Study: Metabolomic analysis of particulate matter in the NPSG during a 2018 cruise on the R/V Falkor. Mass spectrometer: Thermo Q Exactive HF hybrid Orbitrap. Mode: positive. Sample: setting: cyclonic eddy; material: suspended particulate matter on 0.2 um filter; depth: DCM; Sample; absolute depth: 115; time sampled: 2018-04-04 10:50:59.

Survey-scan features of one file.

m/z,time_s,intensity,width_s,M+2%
309.168,280,5.8e4,6,-
281.174,281,6.0e4,47,-
323.147,282,5.9e4,16,-
212.140,283,8.7e4,21,-
111.067,283,6.7e4,4,-
155.082,283,6.2e4,15,-
353.157,283,6.1e4,9,-
251.985,283,5.7e4,48,-
357.152,283,5.5e4,28,-
345.190,283,5.4e4,11,-
137.107,283,5.0e4,22,-
184.097,283,7.9e4,140,-
84.045,283,5.6e4,19,-
88.040,283,4.9e4,15,-
183.138,284,9.4e4,354,-
265.143,284,6.2e4,31,-
200.128,284,6.1e4,7,-
392.264,284,5.1e4,5,-
94.547,285,7.1e4,17,-
71.050,285,5.7e4,13,-
369.227,285,5.3e4,19,-
309.131,285,5.0e4,6,-
394.207,287,5.1e4,8,-
204.079,288,7.9e4,14,-
313.143,288,7.0e4,17,-
102.067,288,6.1e4,9,-
149.060,289,6.0e4,22,-
142.086,289,5.7e4,16,-
127.112,289,5.6e4,9,-
288.144,289,5.0e4,6,-
295.115,289,4.9e4,7,-
250.080,290,8.0e4,20,-
227.091,290,5.5e4,33,-
159.028,291,2.6e5,20,-
228.098,291,1.8e5,17,-
96.089,291,6.8e4,51,-
406.208,291,5.9e4,16,-
173.081,291,5.8e4,10,-
102.128,292,6.1e4,16,-
214.108,292,5.0e4,9,-
177.127,293,1.3e5,429,-
165.114,293,1.1e5,152,-
167.154,293,7.3e4,31,-
339.179,293,7.2e4,46,-
173.117,293,6.9e4,36,-
165.062,293,6.8e4,16,-
94.547,293,6.6e4,6,-
283.283,293,6.0e4,37,-
232.118,293,5.8e4,10,-
259.154,293,5.7e4,16,-
318.155,294,7.6e4,126,-
362.181,294,5.7e4,8,-
87.056,295,6.4e4,32,-
84.081,295,6.1e4,37,-
278.212,295,5.9e4,15,-
149.082,295,5.4e4,17,-
322.222,295,5.2e4,6,-
292.212,295,4.9e4,24,-
163.075,296,9.3e4,452,-
90.055,296,4.6e4,5,-
253.180,297,1.0e5,326,-
150.078,297,6.9e4,9,-
141.054,297,5.9e4,20,-
200.128,297,5.8e4,18,-
185.154,298,7.7e4,296,-
397.184,298,7.2e4,98,-
391.284,298,5.9e4,16,-
415.194,298,5.9e4,10,-
218.102,298,5.8e4,17,-
265.143,298,5.8e4,11,-
462.270,298,5.4e4,8,-
454.265,299,6.2e4,12,-
394.208,299,6.1e4,14,-
309.168,299,6.1e4,19,-
126.092,299,5.8e4,22,-
221.154,299,5.4e4,5,-
425.215,299,5.3e4,8,-
369.227,300,5.5e4,18,-
206.139,302,2.1e5,30,-
118.123,302,5.5e4,7,-
137.107,303,4.9e4,7,-
107.050,303,5.1e4,12,-
94.547,304,6.6e4,14,-
259.118,305,7.7e4,127,-
359.207,305,6.7e4,19,-
228.131,305,5.6e4,8,-
119.069,305,5.3e4,5,-
214.108,306,6.5e4,15,-
392.264,306,6.1e4,21,-
244.118,306,5.2e4,6,-
73.077,306,4.6e4,7,-
415.194,307,4.9e4,7,-
326.056,309,2.1e5,24,-
158.101,309,7.9e4,14,-
105.045,309,7.8e4,24,-
259.154,309,7.4e4,14,-
111.067,309,5.6e4,11,-
427.231,309,5.6e4,22,-
295.115,309,5.2e4,11,-
143.107,309,5.1e4,12,-
